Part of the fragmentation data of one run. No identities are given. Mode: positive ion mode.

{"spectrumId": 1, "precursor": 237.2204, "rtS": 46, "mzs": [93.075,97.108,105.074,110.072,111.077,141.125,149.122,179.173,203.100,219.092,219.141,219.206,220.128,220.168,220.211,221.202,235.209,237.221], "intensities": [1,2,2,3,2,3,3,2,1,3,3,2,2,2,2,2,2,100]}

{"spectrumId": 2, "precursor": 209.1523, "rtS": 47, "mzs": [95.083,95.101,99.004,107.058,107.080,111.080,113.097,125.054,147.113,151.114,153.128,163.153,166.165,175.094,193.117,194.112,194.134,209.154], "intensities": [1,1,1,1,1,2,1,1,1,1,1,1,1,2,2,2,2,100]}

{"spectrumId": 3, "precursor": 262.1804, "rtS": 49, "mzs": [95.087,161.127,165.070,176.071,177.164,178.996,189.101,190.095,205.165,207.183,219.127,232.127,233.121,245.089,247.159,248.121,260.167,262.180], "intensities": [3,2,2,2,2,2,2,4,2,2,4,3,2,2,2,3,4,100]}

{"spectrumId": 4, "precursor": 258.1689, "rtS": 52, "mzs": [121.095,125.101,154.035,165.095,167.025,167.187,181.121,185.076,205.156,228.110,240.143,241.103,241.147,241.204,241.230,241.258,242.147,244.139], "intensities": [6,7,6,6,7,6,38,11,6,11,13,13,100,9,9,7,27,6]}

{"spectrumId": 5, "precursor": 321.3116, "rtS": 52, "mzs": [137.093,149.055,153.113,173.121,205.147,209.199,227.934,230.994,245.997,260.005,260.123,278.027,290.013,303.295,305.276,308.031,319.274,319.308], "intensities": [16,19,16,14,17,16,15,18,25,66,14,43,32,32,14,100,15,19]}

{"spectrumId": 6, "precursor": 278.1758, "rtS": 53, "mzs": [97.100,107.075,120.034,135.921,149.026,161.076,161.100,177.127,187.074,188.085,203.098,219.139,220.133,221.120,222.130,261.174,261.214,278.177], "intensities": [7,8,7,9,14,7,17,7,11,7,8,17,12,33,13,10,11,100]}

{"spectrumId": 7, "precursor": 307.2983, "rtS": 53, "mzs": [100.052,100.117,107.086,117.091,121.098,179.055,181.159,192.182,195.135,219.172,219.212,224.108,227.110,233.185,237.122,249.230,305.260,307.302], "intensities": [7,7,6,7,8,8,7,7,7,7,6,7,8,8,7,8,16,100]}

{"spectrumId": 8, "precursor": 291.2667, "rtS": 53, "mzs": [107.071,117.039,123.102,161.098,165.128,171.101,177.070,177.092,181.124,209.121,219.100,233.160,235.241,237.105,238.166,275.248,289.251,291.268], "intensities": [62,18,19,37,30,18,19,44,26,27,34,34,22,45,18,60,25,100]}

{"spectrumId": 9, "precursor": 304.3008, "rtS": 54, "mzs": [89.065,107.075,116.111,121.100,133.069,135.112,167.135,173.129,207.178,229.811,232.078,257.120,263.136,268.276,285.174,285.212,289.186,289.268], "intensities": [44,100,68,46,54,63,48,44,41,37,50,40,52,39,52,59,50,54]}

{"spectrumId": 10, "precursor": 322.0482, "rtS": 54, "mzs": [107.075,111.115,116.108,169.082,205.168,209.134,215.030,245.997,260.014,264.986,278.020,285.215,290.015,300.957,302.234,303.285,308.035,322.047], "intensities": [7,15,8,7,9,8,9,22,16,9,17,8,7,9,7,13,36,100]}

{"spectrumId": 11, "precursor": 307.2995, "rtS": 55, "mzs": [95.060,100.096,160.111,177.095,193.150,201.089,223.195,223.236,230.131,245.059,265.185,265.265,273.124,288.229,289.249,293.169,305.290,307.299], "intensities": [11,12,9,8,8,13,11,9,8,10,12,8,8,9,17,18,12,100]}

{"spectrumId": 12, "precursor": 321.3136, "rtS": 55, "mzs": [100.115,107.070,109.105,142.099,167.107,215.029,220.131,223.047,245.998,260.015,278.000,290.014,291.172,303.281,305.271,308.030,309.034,319.312], "intensities": [13,25,23,12,10,15,20,11,11,33,18,26,11,35,16,100,20,11]}

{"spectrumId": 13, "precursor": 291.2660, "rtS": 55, "mzs": [107.048,123.086,159.115,165.047,177.093,179.104,181.147,219.104,220.187,221.118,233.152,234.147,237.105,256.231,258.295,275.255,276.266,291.268], "intensities": [16,17,21,15,33,22,17,26,15,28,42,18,32,19,17,47,24,100]}

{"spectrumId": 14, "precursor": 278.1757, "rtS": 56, "mzs": [149.025,161.097,165.053,193.125,203.105,204.100,204.118,207.108,217.106,217.126,219.142,220.133,221.117,222.119,244.139,260.163,261.187,278.174], "intensities": [11,18,13,13,30,10,9,12,9,8,16,8,26,19,10,13,10,100]}

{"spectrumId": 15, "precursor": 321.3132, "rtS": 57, "mzs": [173.025,177.155,183.164,197.191,197.957,215.035,220.114,229.995,233.222,246.000,247.994,260.006,277.258,278.022,290.007,303.256,308.035,319.145], "intensities": [23,19,22,35,21,22,19,17,21,37,29,61,16,76,37,25,100,18]}

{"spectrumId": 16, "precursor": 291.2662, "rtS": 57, "mzs": [91.057,95.087,107.071,111.119,149.099,177.088,180.099,195.105,209.113,219.104,221.098,233.156,235.180,237.103,275.257,276.278,289.105,289.249], "intensities": [25,31,26,22,31,53,25,30,26,39,23,29,22,50,100,26,23,39]}

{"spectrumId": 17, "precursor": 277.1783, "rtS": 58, "mzs": [107.068,162.070,175.101,203.100,204.107,205.092,219.138,221.113,222.101,222.119,234.157,237.155,260.199,261.175,261.224,261.246,275.236,277.180], "intensities": [34,59,31,46,30,62,88,32,32,36,38,29,29,50,43,30,34,100]}

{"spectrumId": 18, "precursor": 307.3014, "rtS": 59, "mzs": [95.092,96.094,100.119,107.071,109.089,111.088,141.164,153.131,163.131,169.060,171.129,181.166,193.135,207.100,209.139,263.225,305.287,307.302], "intensities": [7,9,8,10,8,9,8,8,10,9,10,9,9,8,9,12,9,100]}

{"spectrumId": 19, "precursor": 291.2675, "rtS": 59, "mzs": [107.072,107.091,121.093,125.093,137.099,161.060,171.106,177.096,190.086,217.120,233.145,237.078,237.114,273.171,274.137,275.219,275.260,291.269], "intensities": [44,17,13,21,16,15,16,42,19,14,17,16,52,13,19,13,75,100]}

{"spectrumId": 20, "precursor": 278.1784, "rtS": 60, "mzs": [151.111,161.100,165.073,165.095,178.163,187.079,188.080,203.115,205.077,219.144,221.117,222.126,260.148,260.184,261.191,261.263,263.245,278.176], "intensities": [11,9,11,16,9,10,12,12,9,12,24,11,17,12,13,11,12,100]}

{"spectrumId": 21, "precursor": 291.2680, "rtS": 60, "mzs": [107.068,130.164,175.071,176.051,176.086,177.088,177.160,190.086,191.072,213.137,221.111,233.158,237.111,273.162,275.194,275.258,276.260,291.265], "intensities": [38,18,17,16,18,56,18,18,17,25,26,33,49,31,33,92,42,100]}

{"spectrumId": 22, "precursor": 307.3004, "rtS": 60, "mzs": [107.068,107.082,139.115,151.096,165.162,179.052,181.157,248.137,249.116,265.173,273.229,291.197,292.260,293.164,305.162,305.248,305.282,307.296], "intensities": [9,7,9,11,8,8,12,8,7,12,8,8,8,11,10,13,9,100]}

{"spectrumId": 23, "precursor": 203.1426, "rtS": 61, "mzs": [93.071,145.078,151.106,155.086,161.101,163.079,167.137,170.111,174.111,175.112,185.051,185.107,185.134,187.139,203.146], "intensities": [11,11,6,8,14,12,9,9,11,13,8,10,13,9,100]}

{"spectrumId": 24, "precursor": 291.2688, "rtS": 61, "mzs": [107.051,107.067,107.085,165.055,171.104,177.091,181.032,187.164,219.097,221.120,233.157,237.124,247.204,275.200,275.233,275.259,289.262,291.268], "intensities": [26,26,31,34,27,75,27,28,52,46,89,41,26,27,28,70,47,100]}

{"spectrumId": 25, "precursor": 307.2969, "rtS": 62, "mzs": [100.113,163.127,167.099,181.111,209.195,223.191,235.112,235.137,237.121,238.119,244.147,265.171,289.216,292.157,293.178,305.249,305.277,307.295], "intensities": [12,9,9,11,15,10,9,9,11,9,10,9,13,16,25,16,38,100]}

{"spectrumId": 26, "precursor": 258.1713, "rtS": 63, "mzs": [97.104,99.066,105.076,120.089,143.031,181.112,182.126,187.145,217.114,223.108,223.141,228.089,241.107,241.140,241.171,241.210,242.142,242.163], "intensities": [9,10,9,12,9,28,9,9,8,10,13,11,10,100,9,15,10,11]}

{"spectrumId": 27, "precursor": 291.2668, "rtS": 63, "mzs": [89.062,107.067,137.129,149.132,153.127,173.101,177.091,181.037,187.144,217.108,218.136,221.114,237.114,247.169,274.147,275.228,275.259,291.269], "intensities": [15,26,12,13,13,15,30,15,13,23,12,39,24,18,13,14,87,100]}

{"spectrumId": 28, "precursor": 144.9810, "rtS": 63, "mzs": [103.915,121.966,123.938,127.074,144.983], "intensities": [9,100,30,17,66]}

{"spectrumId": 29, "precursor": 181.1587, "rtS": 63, "mzs": [85.992,89.056,107.055,163.133,163.830,164.115,165.050,179.145,181.160], "intensities": [3,8,16,26,6,8,12,5,100]}

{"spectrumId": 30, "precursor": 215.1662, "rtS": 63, "mzs": [101.998,103.071,114.077,155.149,158.034,158.090,158.123,169.160,170.106,181.161,196.132,197.104,197.154,199.130,199.161,199.179], "intensities": [18,17,12,22,13,10,11,25,13,17,14,24,100,35,18,19]}

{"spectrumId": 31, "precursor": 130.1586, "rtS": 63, "mzs": [113.100,130.158], "intensities": [10,100]}

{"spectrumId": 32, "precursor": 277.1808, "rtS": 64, "mzs": [151.112,153.105,161.098,163.062,165.053,188.083,193.130,219.121,220.136,221.121,222.122,234.151,235.205,259.217,260.163,261.156,261.185,277.179], "intensities": [29,35,68,53,33,34,31,58,66,58,43,50,42,30,67,33,38,100]}

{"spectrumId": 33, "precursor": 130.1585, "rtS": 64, "mzs": [113.092,130.162], "intensities": [11,100]}

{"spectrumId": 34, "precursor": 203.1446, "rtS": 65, "mzs": [157.112,158.106,159.101,161.090,161.130,170.109,185.132,186.101,186.134,187.049,203.144], "intensities": [8,7,13,19,10,19,34,7,12,7,100]}

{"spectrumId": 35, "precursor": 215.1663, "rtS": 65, "mzs": [109.063,113.058,113.101,127.103,140.974,141.074,155.145,158.027,169.160,181.159,197.092,197.151,199.155], "intensities": [31,5,30,23,19,13,48,10,33,13,13,100,15]}

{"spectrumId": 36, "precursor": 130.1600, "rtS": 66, "mzs": [85.063,124.859,130.161], "intensities": [14,4,100]}

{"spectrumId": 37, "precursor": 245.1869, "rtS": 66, "mzs": [83.086,113.057,127.077,153.096,157.074,173.081,184.143,185.134,196.142,199.100,202.083,211.134,214.127,227.174,227.218,227.239,229.159,245.185], "intensities": [19,16,25,30,16,17,14,18,18,16,16,39,24,40,25,100,25,80]}

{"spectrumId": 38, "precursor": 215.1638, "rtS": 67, "mzs": [113.084,119.088,127.107,155.147,161.100,169.035,169.162,171.092,175.045,194.034,197.123,197.151,197.860,197.898,198.151,199.158,201.131,213.149], "intensities": [16,25,20,30,26,7,22,23,24,7,34,100,6,7,13,15,17,19]}

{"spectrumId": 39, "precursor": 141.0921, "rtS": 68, "mzs": [95.086,99.087,123.083,141.095], "intensities": [22,15,25,100]}

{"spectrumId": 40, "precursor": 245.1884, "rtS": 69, "mzs": [109.109,113.103,117.054,147.121,173.078,186.122,187.090,189.116,196.113,199.165,209.157,211.210,227.125,227.167,227.233,228.196,245.189], "intensities": [15,18,18,17,17,14,17,17,19,12,22,19,6,6,41,9,100]}

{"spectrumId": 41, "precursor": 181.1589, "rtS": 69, "mzs": [100.114,107.060,109.077,121.108,163.088,163.134,181.156], "intensities": [15,25,25,20,10,51,100]}

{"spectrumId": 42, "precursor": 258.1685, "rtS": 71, "mzs": [129.096,140.075,181.119,183.061,195.132,202.085,203.112,217.112,219.141,239.135,240.154,240.239,241.132,241.150,241.216,242.144,243.113,256.236], "intensities": [13,13,100,13,18,13,17,18,12,16,17,12,69,72,12,19,14,13]}

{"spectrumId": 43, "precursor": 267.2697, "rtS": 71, "mzs": [109.105,111.120,127.092,134.044,152.101,166.074,170.162,177.133,178.164,194.125,195.182,210.188,221.187,223.202,248.117,249.186,251.232,267.268], "intensities": [18,18,16,14,17,27,23,19,16,18,24,16,27,20,14,27,33,100]}

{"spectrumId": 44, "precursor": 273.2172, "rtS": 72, "mzs": [147.077,167.072,180.081,183.100,201.069,218.121,219.151,219.170,239.063,254.125,255.072,255.142,255.261,256.105,256.167,256.246,256.267,273.220], "intensities": [24,26,20,34,23,30,20,28,20,56,21,19,87,20,20,34,49,100]}

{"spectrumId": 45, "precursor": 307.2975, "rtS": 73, "mzs": [95.059,109.092,130.164,157.123,161.100,180.091,195.155,205.197,209.198,231.111,250.272,259.160,265.158,289.272,293.172,305.249,305.290,307.294], "intensities": [24,17,18,15,13,13,13,15,16,17,12,12,14,31,12,13,13,100]}

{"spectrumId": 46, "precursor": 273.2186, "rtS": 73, "mzs": [107.071,151.115,171.104,182.124,195.094,195.140,201.075,212.166,231.095,237.192,238.191,239.167,255.161,255.262,256.270,257.113,257.918,273.219], "intensities": [26,19,24,21,24,19,16,24,23,29,17,17,38,30,19,27,17,100]}

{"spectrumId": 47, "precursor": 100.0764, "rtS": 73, "mzs": [100.041,100.078,100.115,100.402], "intensities": [28,100,39,3]}

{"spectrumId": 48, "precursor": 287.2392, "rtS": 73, "mzs": [165.167,170.118,171.103,176.049,192.147,213.118,225.144,226.217,229.142,230.115,237.170,245.135,251.195,258.200,269.146,270.188,285.307,287.235], "intensities": [20,19,21,13,18,23,13,16,20,20,13,14,16,17,66,20,21,100]}

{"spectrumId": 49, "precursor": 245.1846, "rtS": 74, "mzs": [145.078,153.089,155.104,171.100,182.168,185.190,188.049,209.153,211.075,226.177,227.196,227.236,228.148,228.190,229.104,229.142,229.240,245.187], "intensities": [13,18,20,15,14,13,12,39,14,11,11,51,15,17,17,24,13,100]}

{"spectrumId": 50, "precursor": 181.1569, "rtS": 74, "mzs": [101.100,163.072,163.136,165.124], "intensities": [28,24,100,29]}

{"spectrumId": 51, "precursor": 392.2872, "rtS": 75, "mzs": [100.116,102.085,116.101,117.110,149.025,169.054,210.194,233.169,247.210,251.211,278.246,279.205,285.230,289.185,356.245,359.336,378.298,390.233], "intensities": [30,23,31,14,100,26,17,20,22,13,17,16,15,24,18,19,19,11]}

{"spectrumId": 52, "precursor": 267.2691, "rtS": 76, "mzs": [109.104,131.073,147.082,155.147,169.153,193.122,203.062,207.211,208.206,209.187,222.191,236.076,249.179,250.218,251.108,251.236,251.255,267.273], "intensities": [14,15,11,12,67,21,14,14,15,15,21,20,13,19,17,12,12,100]}

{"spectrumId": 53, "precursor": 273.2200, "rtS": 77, "mzs": [83.088,127.043,204.137,231.140,231.179,237.156,237.221,238.221,239.092,239.126,242.123,249.146,255.240,255.271,256.198,256.269,257.166,273.219], "intensities": [12,16,14,13,18,11,16,14,11,14,11,13,18,36,11,20,17,100]}

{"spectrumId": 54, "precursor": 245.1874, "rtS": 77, "mzs": [107.961,132.033,153.088,167.141,171.109,173.108,179.106,184.199,187.932,189.118,217.154,227.084,227.109,227.166,227.198,227.251,229.076,229.142], "intensities": [94,89,74,100,96,92,89,68,68,60,58,99,72,63,86,64,57,74]}

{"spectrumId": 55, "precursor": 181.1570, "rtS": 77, "mzs": [107.062,111.077,162.130,163.136,165.117,165.139,181.159], "intensities": [5,14,12,28,14,18,100]}

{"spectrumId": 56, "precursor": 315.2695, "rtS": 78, "mzs": [149.021,149.056,195.102,198.164,203.130,203.174,215.162,217.157,229.143,243.167,243.202,253.249,261.226,273.214,281.198,299.218,313.232,315.271], "intensities": [34,100,29,31,31,38,31,33,36,30,31,30,29,48,29,35,38,80]}

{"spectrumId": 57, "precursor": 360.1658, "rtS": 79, "mzs": [97.031,130.150,139.083,145.053,163.075,164.079,164.110,165.166,169.087,180.085,202.125,203.130,207.080,219.141,223.202,317.163,325.101,345.306], "intensities": [8,11,7,7,100,10,9,9,7,7,10,8,8,7,7,8,7,7]}

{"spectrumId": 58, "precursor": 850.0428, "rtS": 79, "mzs": [165.952,186.032,227.929,250.925,292.927,297.938,297.966,300.913,319.935,330.975,359.934,370.110,391.894,411.935,503.198,655.976,808.004,808.997], "intensities": [18,33,26,20,19,20,30,19,18,18,21,20,21,20,20,22,100,33]}

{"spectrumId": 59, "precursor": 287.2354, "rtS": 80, "mzs": [97.099,119.087,121.092,129.126,159.120,164.108,171.106,171.142,173.128,183.179,208.082,225.188,233.184,253.204,260.119,263.212,269.240,285.233], "intensities": [46,48,66,59,66,44,42,45,48,75,50,47,50,48,50,45,100,57]}

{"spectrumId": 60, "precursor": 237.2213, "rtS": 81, "mzs": [93.072,111.085,119.067,125.096,136.129,141.128,175.070,178.093,181.058,205.105,207.222,210.160,218.142,219.127,219.187,221.123,221.161,237.221], "intensities": [3,11,2,3,2,2,3,2,2,3,2,3,2,2,2,4,3,100]}

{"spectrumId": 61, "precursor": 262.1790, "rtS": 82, "mzs": [83.088,91.052,97.107,119.078,123.115,133.071,137.095,149.095,165.102,165.126,189.165,204.101,209.194,219.170,229.125,233.147,245.149,262.183], "intensities": [4,5,4,5,6,3,5,5,5,4,4,3,3,4,4,8,3,100]}

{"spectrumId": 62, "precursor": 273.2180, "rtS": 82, "mzs": [97.091,107.049,107.076,111.112,201.044,209.061,213.184,216.047,231.170,232.166,237.223,238.164,255.178,255.204,255.236,255.277,256.226,273.221], "intensities": [12,14,15,12,11,12,14,13,19,13,14,14,12,25,30,24,18,100]}

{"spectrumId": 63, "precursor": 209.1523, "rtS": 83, "mzs": [95.089,97.067,99.092,107.096,111.081,113.079,133.095,149.127,153.093,153.130,169.139,173.053,173.143,175.116,191.174,193.114,194.134,209.152], "intensities": [2,3,1,2,3,2,1,2,1,2,2,1,1,2,1,1,3,100]}

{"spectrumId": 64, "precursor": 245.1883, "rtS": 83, "mzs": [99.076,110.079,111.122,142.094,146.101,150.136,205.159,209.140,209.178,212.140,227.123,227.169,227.202,227.237,228.053,228.175,243.173,245.190], "intensities": [8,10,14,10,11,7,11,16,13,13,8,18,21,13,8,10,15,100]}

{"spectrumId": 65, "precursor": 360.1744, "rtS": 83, "mzs": [105.034,116.109,127.029,163.076,164.084,172.115,180.086,183.134,187.139,189.089,239.129,245.181,250.101,255.199,259.199,325.175,343.138,358.325], "intensities": [7,10,11,100,12,6,7,13,7,7,10,10,13,8,7,9,9,7]}

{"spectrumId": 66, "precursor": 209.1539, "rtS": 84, "mzs": [97.065,97.107,102.063,111.081,113.099,117.093,123.117,125.101,153.084,163.156,180.119,191.131,191.159,191.179,193.122,194.114,209.153], "intensities": [1,1,1,3,4,1,1,2,1,1,1,1,1,2,2,1,100]}

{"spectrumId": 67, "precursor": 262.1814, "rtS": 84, "mzs": [107.077,149.132,161.103,171.085,175.151,179.122,185.114,189.077,219.096,220.118,221.137,232.131,233.153,245.220,246.120,247.132,247.200,260.140], "intensities": [100,73,51,74,81,50,51,58,65,68,70,66,78,86,55,59,55,65]}

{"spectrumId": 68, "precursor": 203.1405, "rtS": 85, "mzs": [87.049,114.057,159.122,161.094,169.048,170.116,185.096,186.135,203.141], "intensities": [15,12,15,28,14,10,13,31,100]}

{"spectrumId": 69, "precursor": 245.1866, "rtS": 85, "mzs": [97.102,154.091,156.144,170.098,173.069,182.110,188.074,189.130,203.111,205.128,209.151,212.130,227.188,227.238,228.207,229.142,231.130,245.186], "intensities": [18,14,35,19,14,14,16,18,16,26,16,16,20,22,18,23,16,100]}

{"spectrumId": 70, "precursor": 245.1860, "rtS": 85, "mzs": [97.102,111.119,135.086,155.131,165.146,171.046,173.047,188.097,201.141,209.117,210.816,223.978,227.134,227.192,228.201,229.140,229.172,245.183], "intensities": [15,15,15,15,9,6,11,19,9,10,3,11,11,8,10,10,8,100]}

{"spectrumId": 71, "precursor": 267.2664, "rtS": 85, "mzs": [95.077,100.075,105.030,137.092,155.145,164.115,194.118,208.200,212.110,215.180,221.187,224.200,249.171,249.219,250.185,251.236,265.231,267.266], "intensities": [20,16,21,20,17,19,23,24,20,20,19,17,26,20,19,84,26,100]}

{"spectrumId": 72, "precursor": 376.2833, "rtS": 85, "mzs": [100.075,100.116,101.121,130.163,149.062,153.028,156.144,171.113,177.169,181.071,187.169,228.093,237.142,265.071,333.178,341.309,359.348,374.289], "intensities": [21,100,23,18,18,23,33,20,25,26,19,24,18,33,21,18,26,25]}

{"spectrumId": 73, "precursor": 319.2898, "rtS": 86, "mzs": [102.129,119.076,127.074,205.140,219.059,219.125,227.984,239.199,245.151,247.997,297.048,299.131,303.113,303.264,304.280,307.993,316.318,317.121], "intensities": [45,71,70,30,32,40,89,44,34,50,65,29,43,100,25,42,26,37]}

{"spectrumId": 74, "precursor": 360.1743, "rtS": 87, "mzs": [95.087,100.103,105.031,163.017,163.076,164.055,164.081,245.174,246.186,264.313,268.127,287.138,295.188,305.216,313.179,325.176,341.242,358.248], "intensities": [12,14,27,15,100,13,28,12,9,12,10,14,31,13,11,15,11,11]}

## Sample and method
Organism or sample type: Homo sapiens
Mass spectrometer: maXis
Extract: 80% methanol
Material: skin swab
Clinical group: deceased
Method: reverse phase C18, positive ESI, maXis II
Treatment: decomposition of donor body outdoors
Data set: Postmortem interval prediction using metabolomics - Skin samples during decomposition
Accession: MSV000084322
